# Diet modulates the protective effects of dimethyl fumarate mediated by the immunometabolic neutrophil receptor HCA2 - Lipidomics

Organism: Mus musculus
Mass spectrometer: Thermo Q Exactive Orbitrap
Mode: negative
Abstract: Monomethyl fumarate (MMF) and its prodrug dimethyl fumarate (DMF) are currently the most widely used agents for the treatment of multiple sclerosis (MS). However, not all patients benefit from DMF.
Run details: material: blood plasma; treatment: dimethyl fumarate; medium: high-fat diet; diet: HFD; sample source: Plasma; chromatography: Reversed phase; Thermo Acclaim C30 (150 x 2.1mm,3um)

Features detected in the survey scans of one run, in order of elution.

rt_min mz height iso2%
12.64 702.5465 2.7e5 -
12.64 725.5605 2.4e5 -
12.64 1033.6109 2.1e5 -
12.64 1101.5981 1.3e5 -
12.64 960.6356 7.9e4 -
12.69 892.6463 7.1e5 -
12.69 769.6249 6.4e5 29
12.69 878.6024 4.7e5 -
12.69 906.6250 2.8e5 -
12.69 1277.8115 2.6e5 -
12.69 501.4324 2.4e5 -
12.69 1658.8417 2.3e5 -
12.69 1496.8843 2.2e5 30
12.69 1536.8808 1.5e5 -
12.69 1508.7947 1.4e5 -
12.69 1373.8525 1.4e5 -
12.69 339.2005 8.9e4 -
12.69 2292.4858 8.5e4 84
12.74 610.5432 7.1e5 -
12.74 942.5692 7.0e5 -
12.74 836.5823 6.9e5 -
12.74 564.5373 5.0e5 -
12.74 1010.5555 4.0e5 -
12.74 2216.4618 3.5e5 -
12.74 1078.5444 2.3e5 -
12.74 939.6052 2.3e5 -
12.74 714.5113 1.7e5 -
12.74 952.5253 1.6e5 -
12.74 1146.5321 1.1e5 -
12.74 311.1691 8.9e4 -
12.74 1837.1827 8.3e4 -
12.74 315.0421 7.6e4 -
12.79 871.6193 5.6e5 -
12.79 778.5777 5.3e5 -
12.79 864.6128 4.8e5 -
12.79 1438.8819 4.4e5 -
12.79 2242.4754 3.7e5 -
12.79 756.5921 3.3e5 -
12.79 2311.4647 2.0e5 -
12.79 820.6142 1.8e5 -
12.79 1568.1872 1.5e5 -
12.79 760.5873 1.3e5 -
12.79 2379.4507 1.2e5 -
12.86 1594.1986 7.3e5 45
12.86 794.5334 6.0e5 -
12.86 1662.1849 4.0e5 52
12.86 1514.1532 3.4e5 -
12.86 1730.1722 2.9e5 44
12.86 888.5341 2.4e5 -
12.86 1143.7449 2.4e5 -
12.86 1591.2406 1.9e5 -
12.86 1799.1660 1.3e5 -
12.86 1746.1569 9.1e4 -
12.90 832.5264 6.3e5 12
12.90 876.6345 5.7e5 17
12.90 1540.1678 5.6e5 50
12.90 832.5439 4.3e5 -
12.90 849.5954 3.3e5 -
12.90 914.6134 3.3e5 22
12.90 2407.8117 3.2e5 96
12.90 1486.9014 2.6e5 -
12.90 832.5030 2.3e5 -
12.90 1617.2567 2.2e5 -
12.90 2543.7846 2.0e5 -
12.90 773.5343 1.6e5 -
12.90 1604.2197 1.4e5 62
12.90 1659.2275 1.4e5 -
12.90 1633.2287 1.3e5 -
12.90 1685.2430 1.3e5 -
12.90 362.1671 1.0e5 -
12.90 1612.1861 9.6e4 -
12.90 962.6115 9.1e4 -
12.97 971.6638 7.3e5 20
12.97 808.4446 6.7e5 -
12.97 822.5814 5.1e5 43
12.97 1046.5265 5.0e5 29
12.97 2431.8679 4.2e5 -
12.97 1001.5911 3.8e5 -
12.97 438.0984 3.8e5 -
12.97 992.5552 3.7e5 -
12.97 869.6775 3.3e5 -
12.97 2475.7997 3.2e5 107
12.97 1251.7925 2.8e5 -
12.97 2498.8486 2.8e5 103
12.97 1835.1368 2.5e5 -
12.97 2566.8376 2.5e5 99
12.97 2611.7655 1.8e5 104
12.97 1069.5775 1.6e5 -
12.97 1060.5401 1.5e5 -
12.97 855.5749 1.5e5 -
12.97 1857.1827 1.4e5 -
12.97 1766.1410 1.4e5 -
12.97 2680.7590 1.4e5 -
12.97 962.5671 1.3e5 -
12.97 1834.1257 1.3e5 -
12.97 1678.1658 1.1e5 -
12.97 1971.1075 9.9e4 -
12.97 1701.2198 9.1e4 108
12.97 840.5738 8.8e4 -
12.97 1728.2300 8.3e4 -
12.97 1838.1966 7.6e4 -
12.97 1774.1885 6.8e4 -
12.97 1024.5794 5.8e4 -
13.02 1824.1755 6.5e5 55
13.02 1847.2309 4.5e5 69
13.02 870.6229 4.0e5 -
13.02 1666.3248 4.0e5 70
13.02 1114.5126 3.1e5 28
13.02 1892.1619 3.1e5 73
13.02 1915.2177 2.8e5 51
13.02 890.5691 2.4e5 58
13.02 2635.8275 2.2e5 -
13.02 899.6883 2.0e5 -
13.02 845.6330 1.9e5 -
13.02 937.6629 1.9e5 -
13.02 1734.3137 1.9e5 73
13.02 1237.8170 1.8e5 -
13.02 1960.1495 1.7e5 67
13.02 1770.2073 1.6e5 -
13.02 788.5634 1.1e5 -
13.02 1902.1154 1.0e5 87
13.02 2702.8089 9.7e4 -
13.02 1053.5597 9.5e4 -
13.02 1030.5557 9.1e4 -
13.02 1128.5323 9.0e4 -
13.02 1005.6539 8.4e4 -
13.02 1080.6001 8.2e4 -
13.02 1814.1446 7.7e4 -
13.02 1907.1883 7.4e4 -
13.02 940.6340 7.0e4 -
13.06 1059.6233 6.3e5 21
13.06 982.5995 1.9e5 -
13.06 958.5573 1.8e5 52
13.06 913.6211 1.6e5 -
13.06 1983.2049 1.4e5 62
13.06 985.5727 1.4e5 -
13.06 786.6024 1.3e5 -
13.06 1250.4862 1.1e5 -
13.06 917.5861 1.1e5 -
13.06 1186.5640 1.0e5 -
13.06 2051.1929 9.7e4 -
13.06 1073.6365 7.6e4 -
13.06 2028.1335 7.3e4 -
13.12 1172.5455 4.3e5 23
13.12 1127.6105 3.5e5 -
13.12 1240.5321 2.6e5 24
13.12 1195.5996 2.0e5 -
13.12 1182.5011 1.8e5 -
13.12 1118.5750 1.5e5 -
13.12 1308.5199 1.5e5 -
13.12 1050.5873 1.4e5 -
13.12 1094.5287 1.1e5 -
13.12 1263.5843 1.1e5 -
13.12 1318.4755 7.9e4 -
13.12 1196.5195 7.5e4 -
13.12 1012.6108 7.4e4 -
13.17 826.6447 6.9e5 17
13.17 780.6381 4.1e5 -
13.17 1026.5443 1.4e5 -
13.17 976.6286 1.3e5 -
13.17 1376.5077 9.3e4 -
13.17 1162.5149 8.8e4 -
13.17 1254.5546 7.1e4 -
13.17 1121.5463 6.8e4 -
13.17 1322.5409 5.8e4 -
13.17 1189.5334 4.8e4 -
13.22 860.5836 6.8e5 -
13.22 1211.8029 4.4e5 23
13.22 1165.7958 2.4e5 -
13.22 1548.8783 1.6e5 -
13.22 718.5413 1.5e5 -
13.22 928.5711 1.0e5 -
13.22 1646.2317 9.7e4 -
13.22 1782.2138 7.3e4 -
13.28 796.5504 6.8e5 14
13.28 798.6046 4.2e5 -
13.28 864.5372 2.7e5 -
13.28 932.5256 1.9e5 -
13.28 1000.5130 1.3e5 -
13.28 819.6197 1.0e5 -
13.28 1068.5010 9.4e4 -
13.28 1686.2474 9.4e4 -
13.28 922.4943 9.1e4 -
13.28 979.6434 8.4e4 -
13.28 955.5888 7.4e4 -
13.28 1753.2329 6.9e4 -
13.28 1004.5549 6.2e4 -
13.28 1821.2176 4.5e4 -
13.28 1958.1954 3.4e4 -
13.34 844.5505 7.4e5 14
13.34 1033.6103 5.3e5 18
13.34 950.6138 4.6e5 24
13.34 912.5385 3.6e5 18
13.34 1101.5976 3.5e5 14
13.34 980.5249 2.6e5 -
13.34 1018.6038 2.5e5 -
13.34 1169.5861 2.3e5 -
13.34 790.6008 1.9e5 42
13.34 1237.5729 1.8e5 -
13.34 1086.5902 1.7e5 30
13.34 822.6096 1.5e5 -
13.34 1048.5132 1.5e5 -
13.34 934.6183 1.4e5 -
13.34 878.4078 1.2e5 -
13.34 844.6583 1.1e5 -
13.34 1154.5786 1.1e5 -
13.34 771.5776 1.0e5 -
13.34 1305.5600 1.0e5 -
13.34 975.5798 9.3e4 -
13.34 887.6040 8.1e4 50
13.34 911.6541 7.4e4 -
13.34 843.6635 7.3e4 -
13.34 1043.5679 6.9e4 -
13.34 1222.5634 6.8e4 -
13.34 868.3780 6.1e4 -
13.34 1111.5549 6.0e4 -
13.34 997.5622 5.8e4 -
13.34 1047.6279 5.5e4 -
13.34 1091.5674 5.0e4 -
13.34 1159.5557 5.0e4 -
13.34 1136.4858 4.9e4 -
13.34 916.5813 4.9e4 -
13.34 1179.5415 4.6e4 -
13.34 1290.5475 4.1e4 -
13.34 1117.5094 4.1e4 -
13.34 878.5952 4.0e4 -
13.34 1183.6028 4.0e4 -
13.34 1034.5590 3.6e4 -
13.34 1808.2220 3.4e4 -
13.34 1071.5936 3.3e4 -
13.39 812.5467 3.2e5 12
13.39 881.6819 8.1e4 -
13.39 1373.5515 6.5e4 -
13.39 1441.5377 4.5e4 -
13.39 1247.5300 3.5e4 -
13.44 880.5347 1.4e5 -
13.44 824.6213 1.3e5 -
13.44 948.5225 1.1e5 -
13.44 1016.5102 7.6e4 -
13.49 1468.8949 5.6e5 36
13.49 838.6011 4.9e5 -
13.49 1456.8951 3.9e5 37
13.49 1536.8827 7.5e4 -
13.49 1524.8811 7.2e4 -
13.49 688.5924 6.7e4 -
13.49 910.6171 5.3e4 -
13.49 1110.5510 4.8e4 -
13.49 642.5862 4.3e4 -
13.52 842.6330 5.6e5 26
13.52 869.6517 4.5e5 12
13.52 920.6495 3.6e5 18
13.52 868.6481 3.2e5 -
13.52 722.5174 1.7e5 -
13.52 790.5757 1.5e5 -
13.52 896.6879 1.5e5 -
13.52 1381.8636 1.4e5 38
13.52 906.5879 1.2e5 -
13.52 934.6610 1.1e5 -
13.52 940.6854 9.7e4 -
13.52 988.6363 8.2e4 -
13.52 974.5745 7.6e4 -
13.52 1449.8512 7.0e4 -
13.52 1042.5658 4.9e4 -
13.52 1100.8411 4.6e4 -
13.52 1004.6223 3.3e4 -
13.52 1008.6740 3.2e4 -
13.56 1494.9108 2.1e5 37
13.56 675.3970 5.2e4 -
13.56 936.6357 4.4e4 -
13.56 1562.8986 3.8e4 -
13.56 866.6769 3.7e4 -
13.56 812.5858 3.1e4 -
13.59 786.5705 1.7e5 -
13.59 529.4651 1.5e5 -
13.59 918.6637 7.8e4 -
13.59 665.3683 7.2e4 -
13.59 916.6510 6.2e4 -
13.59 720.3954 5.5e4 -
13.59 676.3998 5.1e4 -
13.59 525.4337 4.6e4 -
13.59 612.5606 4.2e4 -
13.59 710.3657 3.8e4 -
13.61 894.6659 1.4e5 -
13.61 748.5339 4.1e4 -
13.64 984.5726 4.6e4 -
13.64 1052.5616 4.5e4 -
13.64 848.5990 4.5e4 -
13.64 1141.5384 4.0e4 -
13.67 862.6010 5.7e5 -
13.67 994.6036 5.5e5 17
13.67 1062.5913 3.7e5 18
13.67 1130.5782 2.9e5 20
13.67 764.5640 2.7e5 20
13.67 1198.5662 2.1e5 21
13.67 1266.5522 1.5e5 26
13.67 930.5888 1.2e5 -
13.67 1334.5397 1.0e5 24
13.67 1034.7408 9.1e4 -
13.67 1402.5278 6.0e4 -
13.67 832.5519 5.7e4 -
13.67 998.5781 5.6e4 -
13.67 1066.5654 5.4e4 -
13.67 1470.5177 4.7e4 -
13.67 1144.5951 4.4e4 -
13.67 1188.5354 4.3e4 -
13.67 875.6207 4.0e4 -
13.67 1256.5228 3.7e4 -
13.67 1212.5832 3.6e4 -
13.67 1134.5537 3.6e4 -
13.67 1147.5638 3.6e4 -
13.67 1079.5775 3.6e4 -
13.67 1280.5685 3.5e4 -
13.71 609.5605 5.3e5 10
13.71 563.5545 2.5e5 -
13.71 626.5509 1.8e5 -
13.71 794.5751 1.2e5 22
13.71 599.5315 1.1e5 -
13.71 896.6422 1.0e5 -
13.71 854.6328 6.9e4 -
13.71 805.6485 6.4e4 -
13.71 800.6150 5.9e4 -
13.71 1120.5463 4.7e4 -
13.71 653.5868 4.0e4 -
13.71 1276.5068 3.9e4 -
13.71 929.6257 3.6e4 -
13.71 873.6428 3.6e4 -
13.71 1209.5242 3.3e4 -
13.71 1005.5619 3.3e4 -
13.76 846.5673 4.4e5 -
13.76 982.5435 1.8e5 -
13.76 915.5587 1.2e5 -
13.76 781.5913 8.6e4 -
13.76 1051.5352 6.9e4 -
13.76 1072.5466 6.2e4 -
13.76 1355.8473 6.1e4 -
13.76 1140.5337 5.8e4 -
13.76 924.5107 5.7e4 -
13.76 1079.6510 4.5e4 -
13.76 1344.4920 3.2e4 -
13.81 875.6902 5.2e5 17
13.81 890.6326 3.9e5 -
13.81 904.5728 2.6e5 -
13.81 972.5606 1.3e5 -
13.81 943.6778 9.2e4 -
13.81 1040.5491 8.4e4 -
13.81 1011.6658 6.0e4 -
13.81 1319.5788 5.7e4 -
13.81 815.6678 5.1e4 -
13.81 958.6207 4.9e4 -
13.85 783.6416 6.1e5 12
13.85 979.6398 4.3e5 16
13.85 754.5792 3.0e5 -
13.85 1047.6277 2.9e5 24
13.85 816.6175 2.4e5 36
13.85 1115.6148 1.8e5 20
13.85 870.6730 1.5e5 -
13.85 894.6279 1.3e5 -
13.85 1183.6027 1.2e5 20
13.85 1646.9792 9.1e4 50
13.85 1074.8228 9.0e4 -
13.85 1251.5886 8.7e4 -
13.85 636.5967 7.8e4 -
13.85 1510.9034 6.3e4 -
13.85 822.5680 6.3e4 -
13.85 682.6017 5.4e4 -
13.85 989.5963 5.2e4 -
13.85 1108.5370 4.7e4 -
13.85 2268.5536 4.3e4 -
13.85 1057.5828 4.3e4 -
13.85 1125.5721 4.2e4 -
13.85 1387.5669 3.5e4 -
13.85 2283.5210 3.2e4 -
13.87 1604.8687 6.6e5 42
13.87 1672.8583 2.7e5 54
13.87 1469.3962 2.3e5 -
13.87 1503.3900 1.9e5 -
13.87 1503.8915 1.4e5 -
13.87 1740.8468 1.4e5 36
13.87 1537.3834 1.2e5 -
13.87 1550.8963 8.1e4 -
13.87 892.9246 7.9e4 -
13.87 1522.8109 7.7e4 -
13.87 926.9190 7.6e4 -
13.87 1570.8791 7.3e4 -
13.87 762.5690 7.0e4 -
13.87 993.6553 6.7e4 -
13.87 960.9137 6.6e4 -
13.87 1808.8355 6.5e4 -
13.87 1639.3641 6.2e4 -
13.87 1605.3695 6.1e4 -
13.87 1618.8883 6.0e4 -
13.87 1387.8735 5.5e4 -
13.87 994.9064 5.2e4 -
13.87 1639.8678 4.9e4 -
13.87 893.6236 4.8e4 -
13.87 1673.3621 4.4e4 -
13.87 1594.8364 4.3e4 -
13.87 367.2256 4.0e4 -
13.87 1197.6214 3.9e4 -
13.87 970.6204 3.5e4 -
